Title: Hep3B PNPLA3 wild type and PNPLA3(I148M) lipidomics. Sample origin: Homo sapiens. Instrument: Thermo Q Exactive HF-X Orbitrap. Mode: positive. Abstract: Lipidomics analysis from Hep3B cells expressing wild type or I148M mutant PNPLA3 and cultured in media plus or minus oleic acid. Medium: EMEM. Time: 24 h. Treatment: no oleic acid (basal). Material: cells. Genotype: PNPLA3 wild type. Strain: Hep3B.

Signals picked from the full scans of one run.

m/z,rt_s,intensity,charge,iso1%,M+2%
1306.0635,728,1.2e6,1,100,-
825.6095,728,8.6e5,-,-,-
1522.0826,728,1.1e6,-,-,-
1564.1245,728,1.1e6,1,88,-
1344.0793,728,9.4e5,-,-,-
718.6454,728,8.3e5,-,-,-
313.3209,728,7.3e5,-,-,-
264.2683,729,4.7e6,1,21,-
713.6551,729,2.9e6,-,-,-
582.5562,729,2.5e6,1,35,-
603.5344,729,2.0e6,1,42,-
880.5896,729,1.4e6,1,50,-
1500.0939,729,1.3e6,1,75,-
849.6197,729,1.2e6,-,-,-
666.6581,729,8.2e5,-,-,-
1484.0682,729,7.0e5,1,87,-
490.4981,729,6.5e5,-,-,-
730.6817,729,6.1e5,-,-,-
613.5185,730,4.7e6,1,39,-
502.4978,730,4.0e6,1,37,-
1076.0311,730,1.9e6,1,90,34
639.5339,730,1.3e6,-,-,-
776.5161,730,1.2e6,-,-,-
1124.9763,730,1.1e6,1,51,-
717.5598,730,1.1e6,-,-,-
1292.0476,730,7.7e5,-,-,-
1635.5269,730,7.3e5,-,-,-
685.2026,730,6.5e5,-,-,-
702.5356,731,1.3e6,-,-,-
1508.0681,731,1.0e6,-,-,-
282.2789,731,9.9e5,-,-,-
1333.0836,731,8.4e5,-,-,-
1345.0821,731,7.7e5,-,-,-
1370.0943,731,7.6e5,-,-,-
802.5332,731,7.2e5,-,-,-
539.5470,731,5.6e5,-,-,-
576.4748,732,2.9e6,1,27,-
667.6132,732,1.6e6,1,65,-
214.3958,732,1.0e6,-,-,-
767.6273,732,8.3e5,-,-,-
863.5631,732,7.2e5,-,-,-
1313.1059,732,5.6e5,1,127,-
864.5738,733,2.8e6,1,54,-
708.6080,733,5.7e5,-,-,-
438.3785,733,5.5e5,-,-,-
682.6531,735,2.5e6,-,-,-
641.5495,735,2.0e6,1,43,-
591.5342,735,1.5e6,1,56,-
600.4676,735,1.2e6,-,-,-
643.5643,735,7.6e5,-,-,-
901.5779,735,7.5e5,-,-,-
693.6857,735,7.0e5,-,-,-
246.1010,735,6.9e5,-,-,-
790.5973,735,6.2e5,-,-,-
776.5442,735,5.4e6,1,39,12
918.6068,735,2.2e6,1,57,-
617.5501,735,7.7e5,-,-,-
894.6057,735,7.2e5,-,-,-
816.6214,735,7.0e5,-,-,-
526.4308,736,1.6e6,-,-,-
658.5092,736,1.5e6,-,-,-
556.4418,736,1.1e6,1,28,-
702.6509,736,1.1e6,-,-,-
628.4989,736,1.0e6,1,46,-
540.4467,736,1.0e6,-,-,-
860.5414,736,6.1e5,1,73,-
886.6315,737,3.6e6,1,64,21
665.6549,737,1.9e6,-,-,-
723.6010,737,1.5e6,1,61,-
683.6076,737,1.3e6,1,54,-
657.5924,737,1.3e6,-,-,-
707.6050,737,1.0e6,-,-,-
730.6819,737,6.7e5,-,-,-
740.6441,737,6.5e5,-,-,-
452.3941,737,6.2e5,-,-,-
585.4773,737,5.8e5,-,-,-
778.8981,737,5.5e5,-,-,-
681.6500,738,4.7e6,-,-,-
821.5844,738,1.7e6,-,-,-
729.6587,738,9.7e5,-,-,-
688.5203,738,8.3e5,-,-,-
833.6526,738,7.7e5,-,-,-
665.5977,739,1.4e6,1,47,-
714.6584,739,1.4e6,-,-,-
742.5736,739,1.4e6,-,-,-
274.2736,739,1.3e6,-,-,-
482.4048,739,1.2e6,-,-,-
227.0701,739,1.2e6,-,-,-
683.6572,739,7.0e5,-,-,-
766.3467,739,6.1e5,-,-,-
841.5733,740,7.2e5,-,-,-
613.4799,740,6.4e5,-,-,-
854.6367,740,6.3e5,1,77,-
844.5834,741,2.8e6,1,66,23
848.6160,741,2.0e6,-,-,-
614.4834,741,1.6e6,1,46,-
745.6553,741,1.4e6,-,-,-
608.5243,741,1.2e6,-,-,-
704.5546,741,6.4e5,-,-,-
577.5185,742,1.2e6,1,58,-
699.6028,742,9.4e5,1,54,-
802.5612,742,6.5e5,-,-,-
718.5736,743,5.0e6,1,44,-
570.4571,743,1.6e6,-,-,-
822.5419,743,1.5e6,1,54,33
848.5565,743,1.1e6,1,56,-
791.0455,743,1.0e6,-,-,-
778.2040,743,9.8e5,-,-,-
817.3863,743,6.0e5,-,-,-
814.6065,743,5.9e5,-,-,-
693.6866,743,5.7e5,-,-,-
744.5885,743,1.8e6,-,-,-
828.6217,743,1.1e6,1,62,-
496.4204,743,9.4e5,-,-,-
803.8979,743,6.0e5,-,-,-
784.6703,744,1.7e6,-,-,-
1553.1397,744,7.9e5,-,-,-
853.5780,744,6.5e5,-,-,-
858.5961,745,2.8e6,1,63,-
882.5982,745,2.1e6,1,57,-
856.5818,746,6.4e6,1,48,-
757.6202,746,1.7e6,-,-,-
743.5766,746,5.7e5,-,-,-
772.5217,747,1.9e6,-,-,-
1620.1871,747,1.2e6,-,-,-
655.5650,748,4.3e6,1,42,-
1518.1410,748,2.9e6,1,93,-
932.6216,749,6.8e6,1,48,-
1594.1775,749,5.1e6,1,78,80
1568.1608,749,4.6e6,1,91,98
1544.1583,749,3.3e6,1,88,-
1506.1428,749,2.5e6,1,78,-
564.5351,749,2.5e6,-,-,-
546.5240,749,2.3e6,-,-,-
915.5938,749,1.8e6,-,-,-
1503.1191,750,3.5e6,-,-,-
1516.1256,750,1.9e6,1,96,-
734.2083,751,1.9e6,-,-,-
1529.1348,751,3.4e6,1,68,-
728.7820,751,3.2e6,-,-,-
740.4248,751,3.0e6,-,-,-
734.4485,751,2.5e6,-,-,-
729.7757,751,1.7e6,-,-,-
741.4381,751,1.6e6,-,-,-
844.5361,751,1.5e6,-,-,-
1649.1573,752,3.6e6,1,100,-
1502.1159,752,3.4e6,-,-,-
889.5792,753,4.5e6,1,58,-
214.3992,754,5.0e6,-,-,-
760.4102,754,4.9e6,3,84,-
755.4795,754,4.5e6,-,-,-
767.7705,754,4.4e6,-,-,-
760.7124,755,5.8e6,-,-,-
760.4321,755,4.4e6,-,-,-
760.9626,756,4.6e6,-,-,-
779.5581,756,2.6e6,2,76,-
771.5718,756,2.1e6,2,98,-
1152.3665,756,1.8e6,-,-,-
760.1929,757,5.0e6,-,-,-
1526.1147,757,3.6e6,1,94,-
760.9463,757,3.6e6,-,-,-
302.7909,757,1.7e6,-,-,-
760.2132,757,4.3e6,-,-,-
760.9866,757,3.9e6,-,-,-
760.4559,758,5.3e6,1,53,-
760.7591,758,3.7e6,-,-,-
761.1928,759,2.3e6,-,-,-
761.9564,759,1.8e6,-,-,-
214.3952,760,3.4e6,-,-,-
1584.0986,760,3.4e6,1,93,-
761.9773,760,2.2e6,-,-,-
1543.1478,761,2.2e6,-,-,-
796.5712,761,2.1e6,-,-,-
760.1800,761,2.1e6,-,-,-
788.6500,761,1.5e6,-,-,-
1452.1012,762,1.8e6,-,-,-
551.5031,762,1.5e6,-,-,-
313.2732,762,1.1e6,-,-,-
786.6665,763,4.4e6,-,-,-
790.6129,763,4.3e6,-,-,-
1550.1907,763,2.1e6,-,-,-
910.6454,763,2.5e6,-,-,-
1542.1434,763,2.2e6,-,-,-
787.0040,763,1.7e6,-,-,-
822.5955,763,1.6e6,-,-,-
1544.6576,763,1.5e6,-,-,-
760.9684,764,2.9e6,-,-,-
1569.1664,764,1.4e6,-,-,-
781.1822,764,1.3e6,-,-,-
840.5742,766,7.2e6,1,58,19
820.5848,766,6.4e6,1,57,-
787.5348,766,2.5e6,-,-,-
798.5399,766,2.0e6,-,-,-
750.5437,766,1.9e6,-,-,-
302.7929,766,1.7e6,-,-,-
780.1914,767,3.1e6,-,-,-
605.5502,768,7.0e6,1,45,-
882.6063,768,5.1e6,1,48,-
814.5593,768,4.0e6,-,-,-
824.6156,768,3.4e6,-,-,-
787.6713,768,2.2e6,-,-,-
865.5780,768,1.8e6,-,-,-
754.6160,768,1.6e6,-,-,-
1436.0680,769,7.1e6,1,86,43
740.5191,769,4.9e6,1,32,-
860.6156,769,1.7e6,-,-,-
806.5688,770,1.9e6,-,-,-
815.5625,770,1.6e6,-,-,-
786.1924,770,1.3e6,-,-,-
786.7807,770,1.2e6,-,-,-
890.5898,770,1.1e6,-,-,-
1000.8991,771,2.2e6,-,-,-
1527.1169,771,1.5e6,-,-,-
703.5738,771,1.1e6,-,-,-
793.0872,772,2.5e6,-,-,-
825.6189,772,2.2e6,-,-,-
738.6531,772,1.8e6,-,-,-
760.7362,772,1.5e6,-,-,-
1544.1566,772,1.3e6,-,-,-
781.1869,772,9.3e5,-,-,-
920.6221,773,1.7e6,-,-,-
643.5655,773,1.6e6,-,-,-
766.5355,774,6.5e6,1,46,-
963.9054,774,4.7e6,1,79,34
1570.1779,775,6.5e6,1,86,-
1596.1939,775,4.8e6,1,111,58
832.5815,776,5.5e6,1,49,-
866.5884,776,3.2e6,1,52,-
1620.1912,776,1.8e6,1,119,-
202.6512,776,9.2e5,-,-,-
537.5348,777,1.4e6,-,-,-
783.6376,777,1.1e6,-,-,-
864.5747,777,1.0e6,-,-,-
202.6464,777,1.0e6,-,-,-
810.6891,777,2.9e6,-,-,-
1486.0841,778,5.1e6,1,95,-
817.3857,778,1.4e6,-,-,-
654.5524,778,1.3e6,-,-,-
986.8856,779,2.0e6,-,-,-
816.5725,779,1.6e6,-,-,-
663.4525,779,1.4e6,-,-,-
803.9007,779,1.4e6,-,-,-
1550.1186,779,1.1e6,-,-,-
302.7894,779,9.8e5,-,-,-
1005.8562,780,2.4e6,1,63,-
1604.1630,780,1.8e6,-,-,-
734.5299,780,1.2e6,-,-,-
891.5962,780,1.1e6,-,-,-
1929.3969,780,9.7e5,2,118,-
579.5345,781,2.0e6,-,-,-
909.6235,781,1.4e6,-,-,-
631.5650,782,2.7e6,1,48,-
341.3045,782,1.4e6,-,-,-
1941.9013,782,1.0e6,2,129,-
732.5880,782,9.9e5,-,-,-
788.0266,782,8.5e5,-,-,-
1516.1280,783,2.0e6,-,-,-
1919.8772,783,1.9e6,2,198,-
1605.1658,783,1.5e6,-,-,-
1536.6016,783,1.3e6,1,84,-
1558.0957,783,6.6e6,1,98,57
762.3660,783,6.0e6,-,-,-
774.8149,783,5.7e6,-,-,-
763.3570,783,2.9e6,-,-,-
775.8323,783,2.8e6,-,-,-
1502.1147,783,1.7e6,1,92,-
768.1549,783,1.6e6,-,-,-
1930.8893,783,1.5e6,2,120,-
965.9125,783,1.1e6,-,-,-
552.5343,783,9.5e5,-,-,-
1551.1201,783,7.8e5,-,-,-
1581.1650,784,3.8e6,-,-,-
806.5060,784,2.0e6,-,-,-
820.5847,785,3.6e6,1,44,-
1517.1331,785,1.5e6,-,-,-
1562.1149,786,7.0e6,1,104,55
1606.1733,786,1.2e6,-,-,-
534.5237,786,1.2e6,-,-,-
889.6520,786,1.1e6,-,-,-
934.6370,786,1.0e6,-,-,-
721.5488,786,8.7e5,-,-,-
653.5491,787,4.1e6,1,50,-
864.6382,787,1.2e6,-,-,-
836.6634,787,7.6e5,-,-,-
816.5492,788,2.1e6,-,-,-
1582.1680,788,1.4e6,-,-,-
1577.1387,788,1.4e6,-,-,-
1588.1282,788,1.2e6,1,105,-
540.5338,788,1.1e6,-,-,-
1542.1430,788,1.0e6,-,-,-
1284.8201,788,8.5e5,-,-,-
832.5821,789,5.6e6,1,54,-
707.5405,789,1.9e6,-,-,-
1585.1141,789,1.0e6,-,-,-
740.5197,789,9.0e5,-,-,-
607.5571,789,8.9e5,-,-,-
630.5536,789,7.7e5,-,-,-
663.4956,789,6.5e5,-,-,-
658.5400,790,6.9e6,1,53,18
760.5028,790,2.4e6,-,-,-
828.5735,790,1.7e6,1,58,-
888.6463,790,1.4e6,-,-,-
1598.2043,790,1.2e6,1,79,-
814.5573,790,1.1e6,-,-,-
339.2892,790,9.9e5,-,-,-
867.5935,790,8.0e5,-,-,-
1283.8204,790,6.2e5,-,-,-
684.5555,791,6.6e6,1,50,12
733.6205,791,2.8e6,1,47,-
780.1925,791,2.4e6,-,-,-
786.6664,791,2.4e6,-,-,-
793.0871,791,2.4e6,-,-,-
799.5440,791,1.3e6,1,42,-
781.1809,791,1.2e6,-,-,-
794.1042,791,1.2e6,-,-,-
804.6211,791,1.0e6,-,-,-
767.7692,791,9.7e5,-,-,-
641.5130,791,9.0e5,-,-,-
755.4825,791,8.6e5,-,-,-
551.6317,791,7.4e5,-,-,-
774.6424,791,6.7e5,-,-,-
819.4274,791,6.2e5,-,-,-
1573.1998,792,2.8e6,1,56,-
812.5426,792,1.8e6,-,-,-
214.3992,792,1.6e6,-,-,-
680.4798,792,1.4e6,-,-,-
848.5560,792,8.9e5,-,-,-
846.5999,792,7.6e5,-,-,-
1534.1827,792,7.4e5,-,-,-
1478.1128,792,7.0e5,-,-,-
786.7587,792,6.8e5,-,-,-
667.5293,792,6.3e5,-,-,-
313.2735,792,1.6e6,-,-,-
1576.1403,792,1.2e6,-,-,-
730.5370,792,7.4e5,-,-,-
786.1806,792,7.0e5,-,-,-
550.6283,793,1.8e6,-,-,-
628.4992,793,1.1e6,-,-,-
438.3787,793,7.8e5,-,-,-
805.5766,793,7.1e5,-,-,-
782.6039,793,6.9e5,-,-,-
838.5571,793,6.9e5,-,-,-
760.9659,793,5.9e5,-,-,-
786.6862,794,3.8e6,1,51,-
816.5751,794,3.3e6,-,-,-
794.6051,794,2.1e6,-,-,-
214.3946,794,1.7e6,-,-,-
787.5350,794,1.5e6,-,-,-
787.6718,794,1.3e6,-,-,-
786.4417,794,7.1e5,-,-,-
1352.8747,794,6.1e5,-,-,-
790.6116,795,2.3e6,-,-,-
787.5185,795,1.9e6,1,63,-
1552.1281,795,9.9e5,1,128,-
787.0022,795,9.8e5,-,-,-
752.5586,795,8.9e5,-,-,-
738.6511,795,7.1e5,-,-,-
750.5270,795,6.7e5,-,-,-
865.5778,795,5.7e5,-,-,-
882.6062,796,1.3e6,-,-,-
1335.8501,796,1.3e6,1,68,50
551.5035,796,1.0e6,-,-,-
798.0916,796,7.8e5,-,-,-
571.4606,796,6.4e5,-,-,-
1492.1291,796,6.3e5,-,-,-
1357.8316,796,6.2e5,-,-,-
836.5438,796,5.9e5,-,-,-
766.5354,797,6.8e6,1,49,-
1531.1508,797,4.7e6,1,52,24
1488.0997,797,4.1e6,1,103,44
1504.1306,797,3.3e6,1,86,49
753.5491,797,1.7e6,-,-,-
1515.1151,797,9.7e5,-,-,-
795.6083,797,8.4e5,-,-,-
1526.1144,797,8.3e5,1,90,-
1535.0961,797,7.8e5,-,-,-
716.5525,797,7.0e5,-,-,-
1353.8801,797,6.4e5,-,-,-
770.6039,797,6.1e5,-,-,-
809.6506,798,4.3e6,1,47,-
566.5501,798,1.2e6,-,-,-
1518.1417,798,9.4e5,1,92,-
1148.7665,798,3.0e6,1,63,23
1558.1707,798,8.9e5,-,-,-
282.2789,798,8.7e5,-,-,-
809.0835,798,5.9e5,-,-,-
840.5753,799,1.4e6,-,-,-
824.5564,800,2.8e6,1,59,-
1571.1812,800,5.6e5,-,-,-
759.2220,801,6.8e6,-,-,-
760.2206,801,5.4e6,1,50,22
830.6381,801,1.8e6,-,-,-
913.5776,801,1.4e6,-,-,-
842.5885,801,8.1e5,-,-,-
818.6054,802,5.3e6,1,58,-
658.5096,802,1.6e6,-,-,-
802.5754,802,8.6e5,1,53,-
870.5521,802,6.3e5,-,-,-
944.5580,802,5.6e5,-,-,-
798.5987,803,6.9e6,1,48,-
